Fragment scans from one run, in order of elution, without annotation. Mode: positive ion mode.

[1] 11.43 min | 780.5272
121.102 (0.05)
135.117 (0.04)
183.043 (0.06)
184.074 (0.23)
261.223 (0.06)
335.154 (0.04)
335.261 (0.09)
595.477 (1.00)
596.479 (0.47)
597.482 (0.11)

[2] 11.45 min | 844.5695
121.103 (0.04)
123.092 (0.14)
124.088 (1.00)
125.085 (0.28)
135.117 (0.04)
183.046 (0.05)
261.222 (0.06)
335.259 (0.08)
595.477 (0.88)
596.479 (0.41)
597.480 (0.07)
599.508 (0.04)

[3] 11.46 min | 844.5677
123.092 (0.14)
124.088 (1.00)
125.084 (0.27)
135.118 (0.03)
183.043 (0.03)
335.260 (0.05)
595.476 (0.73)
596.479 (0.33)
597.479 (0.07)

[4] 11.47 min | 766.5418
107.086 (0.04)
133.101 (0.03)
135.118 (0.05)
155.008 (0.03)
183.044 (0.09)
201.054 (0.05)
261.224 (0.03)
303.233 (0.04)
317.252 (0.08)
323.197 (0.04)
335.259 (0.14)
336.261 (0.05)
359.262 (0.04)
373.279 (0.05)
487.218 (0.05)
595.476 (1.00)
596.478 (0.35)
597.480 (0.12)
643.536 (0.11)
644.547 (0.05)

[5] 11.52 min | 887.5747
166.097 (0.03)
531.241 (0.07)
548.242 (0.03)
549.252 (0.10)
550.260 (0.04)
559.238 (0.06)
590.258 (0.03)
591.266 (1.00)
592.269 (0.42)
593.272 (0.07)
607.261 (0.08)
608.268 (0.21)
609.274 (0.57)
610.278 (0.23)
611.280 (0.05)
869.565 (0.14)
870.570 (0.09)
887.573 (0.43)

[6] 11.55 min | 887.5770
531.243 (0.09)
548.247 (0.04)
549.256 (0.08)
550.256 (0.03)
559.238 (0.08)
591.267 (1.00)
592.270 (0.39)
593.272 (0.09)
607.262 (0.03)
608.268 (0.19)
609.276 (0.52)
610.280 (0.20)
611.282 (0.04)
869.567 (0.14)
870.573 (0.08)
887.578 (0.37)

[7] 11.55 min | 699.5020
95.087 (0.08)
107.088 (0.04)
109.103 (0.06)
121.104 (0.07)
123.118 (0.05)
133.104 (0.04)
135.118 (0.04)
137.134 (0.03)
149.137 (0.06)
155.013 (0.05)
183.043 (0.17)
239.240 (0.11)
261.221 (0.08)
313.277 (0.22)
314.277 (0.05)
335.262 (0.10)
573.494 (1.00)
574.496 (0.50)
575.508 (0.82)
576.513 (0.32)
577.514 (0.06)
598.498 (0.03)

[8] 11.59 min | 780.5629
121.103 (0.06)
133.101 (0.03)
135.119 (0.05)
183.044 (0.04)
184.076 (0.44)
185.079 (0.04)
261.225 (0.07)
335.153 (0.04)
335.261 (0.08)
595.478 (1.00)
596.482 (0.43)
597.487 (0.10)
657.395 (0.09)
780.572 (0.05)

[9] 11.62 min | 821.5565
95.089 (0.05)
101.072 (1.00)
102.075 (0.06)
124.088 (0.34)
125.081 (0.11)
573.487 (0.19)
574.495 (0.06)
575.511 (0.07)
595.476 (0.19)
596.479 (0.10)

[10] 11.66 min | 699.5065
81.073 (0.05)
95.088 (0.07)
109.102 (0.06)
127.018 (0.04)
135.119 (0.06)
149.134 (0.04)
183.045 (0.08)
239.239 (0.10)
240.245 (0.04)
261.227 (0.09)
263.239 (0.05)
313.278 (0.20)
335.256 (0.05)
573.492 (1.00)
574.495 (0.38)
575.450 (0.04)
575.509 (0.54)
576.514 (0.28)
577.519 (0.09)

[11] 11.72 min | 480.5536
480.556 (1.00)

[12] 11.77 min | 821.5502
98.073 (0.06)
100.075 (0.05)
101.072 (1.00)
102.074 (0.10)
124.088 (0.43)
125.081 (0.08)
135.117 (0.05)
573.492 (0.22)
574.497 (0.06)
575.500 (0.06)
576.504 (0.06)
595.477 (0.15)

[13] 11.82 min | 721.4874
93.071 (0.04)
95.086 (0.04)
107.086 (0.04)
109.102 (0.04)
121.103 (0.09)
135.118 (0.09)
147.118 (0.03)
148.999 (0.14)
149.135 (0.05)
183.043 (0.08)
243.214 (0.03)
261.224 (0.14)
262.227 (0.03)
317.251 (0.04)
335.261 (0.16)
336.264 (0.04)
495.272 (0.08)
496.275 (0.03)
551.335 (0.12)
552.339 (0.04)
573.494 (0.04)
595.478 (1.00)
596.481 (0.47)
597.486 (0.12)
607.399 (0.12)
608.402 (0.04)
663.461 (0.09)
664.464 (0.05)
685.445 (0.05)
721.485 (0.08)

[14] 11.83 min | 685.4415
297.242 (0.01)
335.260 (0.01)
553.347 (0.01)
557.459 (0.01)
558.464 (0.01)
609.398 (0.01)
665.468 (0.01)
685.443 (1.00)

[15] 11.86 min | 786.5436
123.093 (0.24)
124.088 (1.00)
125.084 (0.42)
126.086 (0.03)
495.272 (0.13)
496.271 (0.03)
551.337 (0.22)
552.337 (0.07)
598.494 (0.04)
607.399 (0.20)
608.403 (0.08)
609.411 (0.03)
663.459 (0.20)
664.465 (0.11)

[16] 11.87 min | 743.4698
121.103 (0.04)
135.120 (0.04)
148.999 (1.00)
167.009 (0.11)
261.225 (0.04)
465.242 (0.13)
467.259 (0.06)
551.336 (0.04)
595.479 (0.19)
596.481 (0.09)
597.495 (0.30)
598.497 (0.14)
599.506 (0.05)
607.401 (0.04)
617.459 (0.41)
618.463 (0.22)
619.476 (0.45)
620.479 (0.17)
621.485 (0.05)
663.464 (0.05)
743.468 (0.50)

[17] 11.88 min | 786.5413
123.093 (0.19)
124.088 (1.00)
125.084 (0.58)
126.086 (0.05)
135.116 (0.03)
495.271 (0.08)
551.335 (0.12)
552.334 (0.03)
597.495 (0.19)
598.499 (0.21)
599.500 (0.12)
600.510 (0.03)
601.525 (0.03)
602.532 (0.03)
607.398 (0.11)
608.398 (0.06)
657.400 (0.04)
659.413 (0.08)
663.461 (0.13)
664.462 (0.05)

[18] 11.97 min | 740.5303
81.072 (0.04)
121.103 (0.04)
123.118 (0.03)
148.999 (1.00)
167.009 (0.10)
183.044 (0.04)
261.225 (0.05)
263.239 (0.04)
335.262 (0.05)
337.276 (0.04)
465.241 (0.14)
467.259 (0.10)
589.528 (0.05)
595.477 (0.19)
596.481 (0.05)
597.493 (0.85)
598.498 (0.31)
599.497 (0.04)
611.507 (0.10)
612.512 (0.06)
617.459 (0.19)
618.465 (0.04)
619.475 (0.74)
620.477 (0.07)
637.481 (0.05)
737.514 (0.15)
738.519 (0.06)

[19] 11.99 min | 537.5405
281.297 (0.17)
282.282 (1.00)
283.284 (0.19)
299.309 (0.22)
300.309 (0.07)
535.328 (0.05)
537.538 (0.04)

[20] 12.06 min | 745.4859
95.087 (0.03)
121.102 (0.04)
148.999 (1.00)
167.009 (0.09)
465.243 (0.09)
467.258 (0.09)
597.493 (0.29)
598.497 (0.13)
599.498 (0.05)
617.460 (0.06)
619.476 (0.75)
620.479 (0.33)
621.485 (0.07)
637.483 (0.03)
743.470 (0.05)
745.485 (0.85)

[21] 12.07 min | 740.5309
95.088 (0.04)
107.085 (0.03)
109.102 (0.05)
121.102 (0.04)
135.119 (0.06)
148.999 (0.92)
167.009 (0.10)
183.043 (0.06)
261.223 (0.06)
263.238 (0.06)
337.280 (0.03)
465.242 (0.06)
467.258 (0.09)
483.251 (0.04)
589.533 (0.05)
595.480 (0.09)
596.488 (0.05)
597.493 (1.00)
598.499 (0.35)
599.492 (0.06)
611.505 (0.11)
612.506 (0.05)
617.458 (0.07)
619.476 (0.83)
620.473 (0.07)
637.483 (0.04)
737.515 (0.15)
738.519 (0.07)

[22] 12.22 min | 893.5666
539.248 (1.00)
540.252 (0.40)
541.250 (0.10)
542.263 (0.03)
583.240 (0.03)
614.261 (0.05)
615.268 (0.30)
616.267 (0.21)
617.273 (0.03)
893.568 (0.48)

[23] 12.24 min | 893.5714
539.249 (1.00)
540.250 (0.37)
541.253 (0.09)
583.233 (0.05)
614.254 (0.04)
615.264 (0.35)
616.264 (0.13)
617.272 (0.03)
893.566 (0.42)

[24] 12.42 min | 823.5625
98.073 (0.09)
101.072 (1.00)
102.075 (0.08)
124.088 (0.14)
573.490 (0.07)
575.468 (0.04)
597.493 (0.13)
598.493 (0.07)
699.510 (0.05)

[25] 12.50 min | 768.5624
147.113 (0.06)
170.981 (0.10)
183.043 (0.10)
195.004 (0.11)
305.248 (0.21)
323.197 (0.16)
325.212 (0.12)
335.255 (0.12)
337.277 (0.14)
361.271 (0.07)
379.290 (0.05)
433.215 (0.06)
465.245 (0.08)
466.237 (0.06)
467.261 (0.06)
487.222 (0.25)
489.242 (0.08)
597.492 (1.00)
598.494 (0.53)
599.496 (0.21)
601.521 (0.06)
639.500 (0.15)
640.495 (0.07)
765.514 (0.08)

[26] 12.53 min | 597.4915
79.055 (0.05)
81.070 (0.08)
93.070 (0.11)
95.088 (0.14)
107.085 (0.09)
109.096 (0.07)
119.089 (0.07)
121.104 (0.13)
123.117 (0.05)
131.089 (0.06)
133.104 (0.10)
135.117 (0.13)
147.116 (0.11)
149.135 (0.10)
151.151 (0.06)
161.132 (0.08)
163.147 (0.05)
175.147 (0.07)
261.226 (0.13)
263.239 (0.14)
595.481 (0.06)
597.491 (1.00)

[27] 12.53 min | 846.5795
109.101 (0.03)
123.093 (0.09)
124.087 (1.00)
125.085 (0.21)
183.043 (0.05)
261.219 (0.03)
263.245 (0.05)
335.261 (0.03)
597.491 (0.71)
598.496 (0.32)
599.503 (0.07)
843.518 (0.14)
844.061 (0.08)
844.517 (0.07)
844.572 (0.10)

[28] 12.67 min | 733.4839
95.087 (0.08)
109.103 (0.05)
135.117 (0.05)
148.998 (1.00)
167.009 (0.07)
183.044 (0.07)
465.246 (0.07)
466.233 (0.05)
467.252 (0.11)
547.478 (0.10)
559.475 (0.10)
560.476 (0.08)
585.492 (0.12)
586.502 (0.09)
587.503 (0.31)
588.513 (0.17)
589.521 (0.35)
590.520 (0.07)
595.476 (0.05)
604.544 (0.06)
607.482 (0.21)
608.473 (0.09)
609.484 (0.38)
610.487 (0.10)
611.503 (0.22)
612.504 (0.04)
733.482 (0.46)

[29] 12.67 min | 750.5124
109.104 (0.04)
121.101 (0.03)
148.998 (1.00)
150.000 (0.05)
151.004 (0.04)
167.008 (0.06)
263.243 (0.03)
465.244 (0.04)
467.255 (0.11)
468.260 (0.06)
598.497 (0.05)
599.506 (0.25)
600.514 (0.09)
601.517 (0.08)
603.529 (0.05)
620.469 (0.06)
621.393 (0.03)
621.486 (0.60)
622.490 (0.22)
623.499 (0.25)
624.511 (0.11)
625.521 (0.10)
746.487 (0.04)
747.494 (0.64)
748.502 (0.30)
750.518 (0.08)

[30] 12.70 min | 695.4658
95.085 (0.04)
121.102 (0.04)
135.119 (0.04)
147.118 (0.03)
148.998 (0.15)
149.132 (0.03)
183.043 (0.05)
239.236 (0.05)
261.222 (0.11)
313.276 (0.11)
335.260 (0.04)
337.275 (0.03)
547.472 (0.08)
548.476 (0.04)
569.455 (0.14)
570.455 (0.04)
573.490 (1.00)
574.492 (0.28)
595.480 (0.07)
596.475 (0.03)
693.455 (0.03)
695.466 (0.11)

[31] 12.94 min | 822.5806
101.071 (0.04)
123.092 (0.15)
123.120 (0.04)
124.088 (1.00)
125.083 (0.28)
126.088 (0.04)
573.491 (0.59)
574.427 (0.03)
574.493 (0.34)
575.483 (0.05)

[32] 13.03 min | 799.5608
98.074 (0.03)
100.077 (0.03)
101.071 (1.00)
102.077 (0.06)
573.491 (0.12)
574.500 (0.05)
599.509 (0.04)

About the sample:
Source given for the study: food metagenome
Mass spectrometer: maXis
Extract: ethanol
Food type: Squash_summer_yellow_raw
Method: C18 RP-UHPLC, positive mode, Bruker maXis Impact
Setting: food
Material: gold bar zucchini
Project: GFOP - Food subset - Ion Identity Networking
